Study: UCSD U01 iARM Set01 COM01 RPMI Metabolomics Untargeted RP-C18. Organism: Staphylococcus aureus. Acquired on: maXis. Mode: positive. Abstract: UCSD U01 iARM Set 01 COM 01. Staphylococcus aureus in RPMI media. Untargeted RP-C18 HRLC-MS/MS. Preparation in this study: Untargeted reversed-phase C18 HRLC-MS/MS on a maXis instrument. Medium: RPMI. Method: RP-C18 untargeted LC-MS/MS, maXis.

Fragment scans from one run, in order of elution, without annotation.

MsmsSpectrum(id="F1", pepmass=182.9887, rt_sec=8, x=np.array([55.944, 56.948, 72.944, 74.961, 90.953, 95.978, 97.974, 100.940, 111.973, 113.969, 115.984, 116.975, 118.947, 128.942, 131.979, 136.958, 141.962, 159.973]), intensity=np.array([43, 36, 74, 32, 35, 29, 999, 32, 30, 655, 103, 99, 269, 44, 388, 234, 113, 58]))

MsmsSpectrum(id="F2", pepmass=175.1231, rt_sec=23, x=np.array([70.072, 71.058, 71.075, 112.093, 116.075, 130.102, 158.096, 175.123]), intensity=np.array([999, 22, 26, 29, 112, 213, 30, 50]))

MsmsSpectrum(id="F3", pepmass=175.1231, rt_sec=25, x=np.array([70.072, 71.056, 71.075, 112.092, 116.075, 130.102, 158.096, 175.122]), intensity=np.array([999, 56, 43, 54, 115, 238, 48, 54]))

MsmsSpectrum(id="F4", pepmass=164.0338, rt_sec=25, x=np.array([77.045, 79.061, 91.059, 93.076, 103.060, 105.048, 107.052, 120.085]), intensity=np.array([46, 79, 72, 72, 794, 105, 36, 999]))

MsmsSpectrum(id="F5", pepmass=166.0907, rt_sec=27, x=np.array([77.046, 79.060, 91.060, 93.076, 95.055, 103.060, 104.063, 105.050, 107.055, 119.077, 120.086, 121.088]), intensity=np.array([47, 53, 60, 64, 51, 697, 38, 111, 32, 24, 999, 46]))

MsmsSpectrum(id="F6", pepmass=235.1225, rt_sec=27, x=np.array([70.072, 81.052, 82.059, 83.067, 84.087, 93.050, 110.076, 111.079, 121.043, 138.070, 146.065, 149.075, 154.078, 162.107, 166.065, 207.128, 217.112, 235.123]), intensity=np.array([81, 35, 64, 42, 37, 51, 999, 45, 33, 29, 82, 49, 64, 139, 51, 80, 77, 661]))

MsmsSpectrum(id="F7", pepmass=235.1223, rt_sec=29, x=np.array([70.072, 81.051, 82.058, 83.066, 84.087, 93.051, 110.076, 111.078, 121.046, 130.070, 132.050, 146.065, 154.079, 162.106, 166.066, 207.129, 217.112, 235.123]), intensity=np.array([66, 40, 105, 55, 50, 58, 999, 43, 50, 34, 36, 217, 64, 151, 48, 106, 78, 626]))

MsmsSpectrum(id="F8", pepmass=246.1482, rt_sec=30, x=np.array([70.072, 72.086, 84.050, 84.087, 85.052, 86.103, 88.046, 102.060, 110.075, 116.039, 118.091, 130.054, 133.067, 139.055, 155.123, 181.105, 183.118, 184.120]), intensity=np.array([295, 374, 884, 255, 65, 999, 73, 138, 93, 110, 183, 228, 326, 90, 100, 199, 350, 81]))

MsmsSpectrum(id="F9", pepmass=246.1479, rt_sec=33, x=np.array([70.072, 72.087, 84.050, 84.086, 85.053, 86.102, 102.060, 110.076, 116.038, 118.091, 129.107, 130.052, 130.090, 133.065, 138.095, 155.123, 181.102, 183.117]), intensity=np.array([113, 260, 999, 228, 52, 789, 70, 66, 49, 89, 85, 107, 137, 190, 90, 61, 95, 293]))

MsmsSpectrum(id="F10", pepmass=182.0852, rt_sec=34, x=np.array([77.045, 83.067, 86.101, 91.060, 93.050, 95.055, 96.058, 103.058, 105.050, 107.054, 109.069, 110.077, 117.060, 118.071, 119.054, 123.049, 136.080, 147.048]), intensity=np.array([57, 77, 82, 999, 119, 383, 38, 75, 100, 178, 66, 664, 39, 74, 663, 508, 639, 57]))

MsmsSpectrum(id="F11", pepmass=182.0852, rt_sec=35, x=np.array([79.060, 83.066, 86.102, 91.060, 92.064, 93.050, 95.055, 103.060, 105.051, 107.056, 109.067, 110.076, 118.070, 119.054, 123.049, 136.081, 137.080, 147.049]), intensity=np.array([42, 137, 41, 999, 65, 117, 366, 59, 128, 133, 50, 536, 120, 509, 406, 516, 60, 62]))

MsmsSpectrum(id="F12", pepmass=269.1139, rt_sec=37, x=np.array([83.066, 84.086, 86.102, 93.051, 110.076, 111.080, 127.094, 129.106, 147.120, 155.046, 156.079, 169.101, 170.048, 176.082, 193.103, 211.113, 221.106, 269.113]), intensity=np.array([79, 61, 76, 82, 999, 54, 57, 51, 54, 56, 230, 52, 102, 107, 84, 51, 67, 95]))

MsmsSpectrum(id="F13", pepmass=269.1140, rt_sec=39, x=np.array([83.066, 84.052, 84.085, 93.050, 110.076, 111.081, 130.091, 140.075, 152.036, 153.067, 155.087, 156.081, 170.046, 176.087, 178.138, 193.101, 221.107, 269.115]), intensity=np.array([51, 48, 79, 55, 999, 63, 54, 51, 60, 39, 74, 162, 199, 90, 88, 81, 47, 83]))

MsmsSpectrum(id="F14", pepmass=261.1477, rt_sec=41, x=np.array([69.076, 70.072, 84.050, 84.087, 86.102, 87.105, 102.061, 110.076, 129.106, 130.054, 130.091, 131.059, 132.106, 147.081, 147.117, 148.065, 157.138, 244.168]), intensity=np.array([38, 48, 165, 82, 999, 43, 57, 56, 53, 254, 43, 24, 312, 60, 35, 115, 57, 43]))

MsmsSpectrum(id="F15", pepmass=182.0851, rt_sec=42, x=np.array([77.045, 83.066, 91.060, 92.062, 93.050, 95.055, 103.060, 105.049, 107.055, 109.070, 110.076, 118.070, 119.054, 120.060, 123.049, 136.080, 137.083, 147.048]), intensity=np.array([46, 57, 999, 74, 42, 462, 43, 138, 236, 37, 292, 72, 667, 37, 551, 722, 41, 77]))

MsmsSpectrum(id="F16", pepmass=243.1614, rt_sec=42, x=np.array([70.072, 83.067, 84.050, 84.087, 86.102, 101.077, 129.071, 129.108, 130.090, 147.117, 166.089, 180.116, 181.101, 207.108, 208.111, 209.097, 209.131, 226.123]), intensity=np.array([603, 290, 668, 555, 999, 112, 105, 220, 473, 345, 110, 323, 563, 70, 201, 143, 80, 97]))

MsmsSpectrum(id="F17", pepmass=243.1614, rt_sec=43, x=np.array([69.076, 70.072, 83.066, 84.050, 84.086, 86.102, 87.104, 101.076, 110.076, 129.107, 130.091, 131.123, 147.118, 152.113, 180.117, 181.101, 208.110, 209.094]), intensity=np.array([124, 818, 236, 799, 599, 999, 111, 77, 120, 183, 408, 84, 374, 96, 335, 517, 164, 101]))

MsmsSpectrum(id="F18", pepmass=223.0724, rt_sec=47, x=np.array([70.072, 84.086, 86.102, 103.060, 104.056, 110.075, 120.084, 125.077, 129.107, 130.070, 131.072, 132.049, 148.080, 157.080, 158.065, 159.065, 175.093, 209.130]), intensity=np.array([137, 159, 45, 42, 56, 42, 102, 60, 110, 999, 81, 585, 43, 338, 452, 65, 51, 58]))

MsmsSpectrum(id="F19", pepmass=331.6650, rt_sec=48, x=np.array([70.072, 84.050, 84.087, 86.102, 102.060, 120.085, 127.091, 129.107, 130.090, 132.107, 138.059, 147.117, 155.086, 159.117, 198.128, 244.169, 309.158, 325.191]), intensity=np.array([256, 454, 356, 495, 235, 260, 385, 345, 223, 311, 329, 416, 999, 204, 174, 870, 435, 209]))

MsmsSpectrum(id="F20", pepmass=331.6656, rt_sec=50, x=np.array([70.071, 72.087, 84.050, 84.087, 86.102, 102.060, 120.085, 127.091, 129.107, 130.092, 138.060, 141.108, 147.118, 155.085, 159.116, 166.091, 244.169, 309.157]), intensity=np.array([289, 175, 437, 407, 589, 387, 828, 381, 538, 297, 333, 183, 438, 999, 266, 376, 939, 281]))

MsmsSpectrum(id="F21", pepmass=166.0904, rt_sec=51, x=np.array([77.045, 79.060, 91.060, 93.076, 95.054, 103.060, 104.063, 105.050, 107.055, 118.070, 120.086, 121.089]), intensity=np.array([45, 45, 77, 70, 40, 745, 46, 118, 27, 21, 999, 47]))

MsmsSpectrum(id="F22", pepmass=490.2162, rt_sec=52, x=np.array([70.072, 86.102, 129.070, 133.066, 141.107, 169.102, 171.081, 182.049, 189.091, 199.076, 203.106, 204.109, 217.085, 218.088, 229.158, 244.096, 274.143, 288.121]), intensity=np.array([98, 37, 52, 41, 53, 69, 146, 67, 234, 37, 999, 84, 467, 60, 98, 35, 87, 61]))

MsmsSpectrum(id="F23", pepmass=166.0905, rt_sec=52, x=np.array([77.045, 79.061, 91.060, 93.075, 95.054, 103.059, 104.063, 105.050, 107.054, 119.077, 120.086, 121.089]), intensity=np.array([44, 43, 79, 60, 47, 744, 32, 113, 24, 20, 999, 46]))

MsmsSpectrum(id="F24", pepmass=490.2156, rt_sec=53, x=np.array([70.072, 86.102, 133.065, 141.106, 169.102, 171.080, 182.049, 189.091, 199.074, 203.106, 204.110, 217.085, 218.088, 229.123, 229.157, 245.078, 274.142, 288.123]), intensity=np.array([100, 59, 69, 57, 70, 141, 106, 230, 58, 999, 112, 546, 63, 56, 180, 74, 86, 69]))

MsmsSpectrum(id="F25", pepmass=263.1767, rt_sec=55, x=np.array([69.076, 70.072, 84.050, 84.087, 86.102, 87.106, 98.065, 110.076, 126.059, 129.107, 130.091, 147.117, 157.138, 158.140, 209.133, 226.159, 244.169, 245.172]), intensity=np.array([35, 550, 60, 230, 999, 51, 110, 92, 46, 218, 387, 497, 443, 34, 35, 108, 723, 70]))

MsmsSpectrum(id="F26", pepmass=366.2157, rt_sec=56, x=np.array([86.102, 95.066, 110.076, 111.079, 116.076, 122.076, 138.071, 156.081, 166.065, 167.068, 178.138, 190.138, 223.159, 234.127, 235.123, 251.154, 252.156, 253.132]), intensity=np.array([70, 29, 999, 55, 53, 29, 84, 131, 700, 44, 238, 79, 239, 352, 292, 363, 35, 126]))

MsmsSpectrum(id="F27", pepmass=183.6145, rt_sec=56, x=np.array([70.072, 81.050, 82.059, 83.067, 86.102, 93.050, 110.076, 111.079, 156.082]), intensity=np.array([42, 24, 21, 181, 68, 179, 999, 42, 24]))

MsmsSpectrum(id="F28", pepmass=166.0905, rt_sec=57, x=np.array([77.045, 79.061, 91.060, 93.075, 95.055, 103.059, 104.063, 105.050, 107.054, 119.078, 120.086, 121.089]), intensity=np.array([46, 45, 74, 66, 41, 739, 37, 104, 24, 22, 999, 49]))

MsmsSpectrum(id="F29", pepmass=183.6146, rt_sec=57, x=np.array([70.071, 81.051, 82.060, 83.066, 86.102, 91.060, 93.050, 110.076, 111.079, 116.076, 156.081]), intensity=np.array([39, 25, 25, 193, 80, 23, 170, 999, 45, 24, 21]))

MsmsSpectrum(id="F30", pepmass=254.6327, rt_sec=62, x=np.array([70.071, 83.067, 84.050, 84.087, 86.102, 93.051, 98.066, 110.076, 111.079, 125.076, 143.122, 156.083, 166.064, 167.121, 194.134, 195.117, 196.119, 227.118]), intensity=np.array([48, 51, 206, 47, 93, 48, 89, 999, 73, 154, 63, 46, 39, 175, 42, 673, 86, 121]))

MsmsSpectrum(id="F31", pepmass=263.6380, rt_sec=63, x=np.array([83.066, 84.050, 86.102, 93.050, 95.066, 102.060, 110.076, 111.079, 141.071, 143.123, 156.081, 166.066, 181.113, 209.106, 227.118, 245.143]), intensity=np.array([45, 282, 135, 39, 20, 37, 999, 60, 21, 76, 36, 43, 34, 53, 181, 22]))

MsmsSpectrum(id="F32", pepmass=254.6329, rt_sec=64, x=np.array([70.071, 83.066, 84.051, 86.101, 93.051, 98.065, 110.076, 111.079, 125.076, 129.106, 143.122, 156.081, 166.067, 167.122, 194.135, 195.117, 196.119, 227.119]), intensity=np.array([47, 51, 176, 87, 35, 105, 999, 70, 186, 42, 39, 66, 41, 258, 48, 819, 121, 108]))

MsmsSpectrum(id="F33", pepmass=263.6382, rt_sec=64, x=np.array([70.072, 83.066, 84.050, 86.102, 93.050, 95.065, 102.060, 110.076, 111.079, 143.123, 147.117, 156.081, 157.138, 166.065, 181.113, 209.107, 227.117, 244.170]), intensity=np.array([48, 52, 294, 173, 51, 25, 31, 999, 56, 69, 30, 34, 31, 37, 33, 58, 165, 39]))

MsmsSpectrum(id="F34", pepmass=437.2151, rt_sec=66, x=np.array([70.072, 86.102, 102.059, 110.076, 111.079, 129.107, 136.080, 141.070, 148.067, 156.081, 157.084, 169.138, 203.107, 213.091, 230.118, 391.210, 419.208, 437.215]), intensity=np.array([66, 215, 33, 671, 37, 55, 59, 35, 38, 999, 97, 34, 65, 40, 138, 57, 33, 306]))

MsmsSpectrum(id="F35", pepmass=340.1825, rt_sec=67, x=np.array([70.072, 84.050, 86.102, 110.077, 130.054, 147.081, 155.098, 186.091, 221.106, 227.106, 244.133, 249.102, 260.118, 266.128, 287.128, 288.112, 305.138, 323.148]), intensity=np.array([268, 74, 76, 999, 190, 214, 499, 82, 77, 152, 133, 241, 74, 461, 88, 295, 283, 378]))

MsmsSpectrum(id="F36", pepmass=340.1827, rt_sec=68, x=np.array([70.072, 84.050, 86.102, 110.076, 130.055, 147.081, 155.098, 186.091, 221.108, 227.105, 244.133, 248.118, 249.102, 260.117, 266.128, 288.112, 305.138, 323.149]), intensity=np.array([224, 80, 64, 999, 165, 196, 515, 70, 73, 106, 131, 76, 239, 65, 432, 278, 290, 349]))

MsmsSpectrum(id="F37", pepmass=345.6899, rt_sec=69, x=np.array([70.071, 72.087, 84.050, 84.087, 86.102, 102.061, 116.076, 129.107, 130.091, 138.096, 147.117, 155.123, 156.107, 173.133, 183.117, 199.111, 201.127, 262.144]), intensity=np.array([178, 380, 330, 379, 859, 412, 172, 720, 522, 182, 530, 153, 366, 975, 999, 170, 998, 766]))

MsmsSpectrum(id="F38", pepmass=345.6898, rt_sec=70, x=np.array([72.087, 84.050, 84.087, 86.102, 102.060, 116.076, 128.112, 129.107, 130.091, 138.096, 147.117, 155.123, 156.107, 173.133, 183.118, 185.061, 201.127, 262.144]), intensity=np.array([422, 296, 337, 802, 366, 162, 158, 583, 556, 224, 532, 176, 305, 935, 950, 144, 999, 694]))

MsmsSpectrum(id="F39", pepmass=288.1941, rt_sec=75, x=np.array([69.076, 72.087, 84.086, 86.103, 87.106, 110.077, 112.090, 116.074, 118.091, 120.087, 129.108, 130.070, 143.122, 146.064, 157.099, 158.098, 171.117, 175.112]), intensity=np.array([69, 214, 161, 999, 77, 126, 69, 115, 117, 63, 432, 62, 241, 69, 66, 63, 68, 187]))

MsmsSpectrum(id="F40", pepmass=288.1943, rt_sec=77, x=np.array([69.076, 70.073, 72.088, 84.048, 84.089, 86.102, 110.076, 113.075, 116.077, 118.092, 120.086, 129.107, 143.123, 156.081, 166.100, 171.117, 173.131, 175.113]), intensity=np.array([62, 78, 228, 57, 93, 999, 133, 80, 164, 250, 76, 288, 319, 95, 66, 138, 73, 215]))

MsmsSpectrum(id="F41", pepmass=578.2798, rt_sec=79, x=np.array([70.072, 129.107, 171.080, 182.049, 183.153, 184.157, 185.096, 211.148, 215.142, 229.157, 246.046, 263.072, 312.194, 316.188, 332.132, 350.140, 376.191, 514.289]), intensity=np.array([165, 726, 240, 748, 999, 177, 220, 639, 386, 850, 186, 603, 217, 953, 249, 227, 290, 236]))

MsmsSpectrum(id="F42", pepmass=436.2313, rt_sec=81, x=np.array([70.072, 84.050, 86.103, 102.060, 110.077, 130.055, 146.064, 148.065, 156.080, 188.075, 189.078, 203.106, 205.101, 206.104, 207.104, 244.131, 308.158, 311.084]), intensity=np.array([115, 210, 178, 215, 331, 82, 206, 126, 105, 999, 232, 110, 190, 100, 96, 87, 84, 82]))

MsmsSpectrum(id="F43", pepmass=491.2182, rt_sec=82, x=np.array([70.072, 86.101, 102.060, 120.085, 129.106, 147.117, 171.080, 182.049, 201.127, 203.108, 215.144, 229.124, 229.158, 231.101, 244.133, 244.171, 245.080, 263.073]), intensity=np.array([124, 144, 114, 123, 143, 121, 301, 804, 282, 144, 128, 145, 999, 129, 183, 124, 116, 147]))

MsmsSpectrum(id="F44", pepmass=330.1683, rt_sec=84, x=np.array([70.073, 72.088, 74.067, 84.051, 84.088, 86.103, 102.061, 116.076, 120.070, 130.055, 138.098, 155.124, 183.117, 184.126, 185.169, 186.173, 187.151, 201.130]), intensity=np.array([129, 406, 159, 386, 186, 687, 236, 352, 333, 86, 165, 163, 999, 87, 316, 75, 154, 81]))

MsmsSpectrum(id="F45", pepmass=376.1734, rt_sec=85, x=np.array([84.050, 86.102, 88.045, 102.060, 132.106, 139.055, 141.107, 155.086, 166.090, 181.065, 183.119, 187.112, 199.075, 201.127, 212.095, 217.085, 227.069, 247.133]), intensity=np.array([483, 635, 169, 492, 575, 172, 142, 139, 170, 999, 113, 145, 615, 479, 194, 395, 189, 303]))

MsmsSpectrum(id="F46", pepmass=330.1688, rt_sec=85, x=np.array([70.072, 72.088, 74.066, 84.051, 86.102, 102.061, 110.077, 116.075, 120.072, 127.090, 138.096, 142.128, 155.122, 183.118, 185.125, 185.169, 186.172, 187.146]), intensity=np.array([98, 244, 109, 301, 389, 233, 87, 219, 244, 42, 162, 45, 101, 999, 45, 234, 52, 117]))

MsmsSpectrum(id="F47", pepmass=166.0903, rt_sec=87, x=np.array([93.073, 103.060, 105.050, 107.051, 120.085]), intensity=np.array([48, 810, 161, 43, 999]))

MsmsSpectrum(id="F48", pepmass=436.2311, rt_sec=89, x=np.array([84.049, 102.061, 110.076, 130.054, 146.064, 148.066, 188.074, 189.076, 190.080, 201.122, 203.103, 205.100, 206.105, 227.109, 230.117, 244.132, 311.084, 391.196]), intensity=np.array([98, 149, 153, 161, 248, 126, 999, 278, 73, 65, 60, 202, 59, 87, 61, 128, 87, 65]))

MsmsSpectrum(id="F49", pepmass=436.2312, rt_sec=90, x=np.array([84.051, 102.060, 110.076, 130.055, 144.085, 146.064, 147.079, 148.064, 159.098, 169.138, 171.079, 187.148, 188.074, 189.077, 205.101, 215.140, 241.085, 244.133]), intensity=np.array([71, 209, 167, 97, 101, 326, 71, 147, 89, 65, 59, 96, 999, 245, 259, 75, 83, 146]))

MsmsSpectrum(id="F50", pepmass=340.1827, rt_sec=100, x=np.array([70.072, 86.102, 110.076, 111.079, 130.055, 147.081, 155.098, 186.091, 221.106, 227.107, 244.132, 248.116, 249.101, 266.128, 288.113, 305.138, 306.129, 323.149]), intensity=np.array([194, 78, 999, 65, 120, 177, 513, 65, 95, 106, 99, 64, 227, 495, 281, 282, 65, 375]))

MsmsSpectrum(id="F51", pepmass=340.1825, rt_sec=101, x=np.array([70.072, 110.076, 111.079, 130.054, 147.081, 155.097, 186.091, 221.109, 227.106, 244.133, 248.117, 249.102, 260.118, 266.128, 287.128, 288.112, 305.138, 323.149]), intensity=np.array([224, 999, 66, 204, 171, 524, 81, 76, 91, 95, 75, 237, 84, 464, 89, 246, 265, 349]))

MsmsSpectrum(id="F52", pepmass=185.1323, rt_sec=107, x=np.array([91.059, 97.974, 110.076, 115.058, 116.066, 117.064, 118.070, 127.062, 141.060, 142.070, 143.077, 144.086, 146.065, 155.067, 170.065]), intensity=np.array([185, 75, 84, 370, 67, 205, 999, 63, 55, 212, 979, 177, 310, 98, 124]))

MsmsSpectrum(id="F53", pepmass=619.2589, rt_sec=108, x=np.array([188.073, 217.085, 244.097, 245.080, 262.107, 289.946, 331.955, 351.962, 358.163, 393.973, 413.978, 415.974, 455.987, 475.995, 477.990, 540.007, 541.010, 558.018]), intensity=np.array([65, 69, 72, 184, 64, 54, 92, 62, 46, 178, 125, 170, 186, 213, 388, 999, 81, 356]))

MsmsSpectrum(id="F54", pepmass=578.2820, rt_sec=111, x=np.array([173.132, 183.153, 185.097, 188.076, 217.086, 229.159, 230.161, 231.101, 241.085, 259.087, 310.106, 312.193, 328.117, 332.130, 350.140, 376.191, 428.217, 514.290]), intensity=np.array([313, 260, 304, 273, 206, 999, 230, 261, 248, 233, 214, 241, 259, 229, 213, 325, 200, 234]))

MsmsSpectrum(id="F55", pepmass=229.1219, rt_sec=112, x=np.array([72.087, 73.090, 84.050, 85.050, 86.103, 113.111, 116.076, 118.092, 138.095, 140.004, 141.105, 155.121, 169.102, 183.118]), intensity=np.array([245, 23, 999, 85, 62, 72, 74, 130, 152, 42, 37, 37, 37, 257]))

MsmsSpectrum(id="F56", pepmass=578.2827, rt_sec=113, x=np.array([173.133, 183.153, 185.095, 201.127, 217.085, 229.158, 230.161, 241.086, 244.133, 259.089, 310.104, 312.194, 328.117, 332.128, 350.139, 350.207, 376.190, 514.290]), intensity=np.array([249, 231, 170, 169, 157, 999, 149, 179, 163, 211, 164, 187, 302, 170, 215, 143, 307, 166]))

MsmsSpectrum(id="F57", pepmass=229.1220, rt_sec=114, x=np.array([72.087, 84.051, 85.047, 86.103, 110.078, 113.111, 116.076, 118.091, 138.097, 139.096, 141.107, 155.121, 169.103, 183.117, 184.120, 211.111]), intensity=np.array([365, 999, 72, 38, 31, 72, 50, 66, 115, 23, 119, 62, 29, 291, 38, 25]))

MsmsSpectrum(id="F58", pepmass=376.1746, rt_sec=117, x=np.array([84.050, 86.103, 88.045, 102.060, 132.106, 136.042, 136.081, 139.055, 154.055, 157.064, 172.064, 181.065, 182.048, 197.133, 199.075, 217.085, 243.138, 245.079]), intensity=np.array([389, 346, 144, 605, 280, 135, 198, 200, 315, 210, 240, 591, 111, 359, 292, 999, 177, 149]))

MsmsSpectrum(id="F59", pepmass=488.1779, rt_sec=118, x=np.array([70.072, 84.050, 86.101, 120.085, 129.107, 130.055, 147.117, 171.079, 182.049, 183.154, 197.132, 229.158, 241.085, 244.132, 245.114, 262.142, 263.069, 486.256]), intensity=np.array([209, 271, 164, 327, 278, 202, 244, 268, 591, 177, 278, 999, 187, 193, 161, 158, 168, 523]))

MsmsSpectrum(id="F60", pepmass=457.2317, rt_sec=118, x=np.array([70.072, 110.077, 118.090, 130.055, 147.079, 155.099, 183.117, 211.109, 215.143, 227.103, 229.122, 230.120, 244.132, 266.128, 305.138, 323.149, 408.234, 436.236]), intensity=np.array([251, 180, 201, 127, 208, 127, 999, 229, 655, 117, 794, 261, 310, 246, 137, 213, 144, 334]))
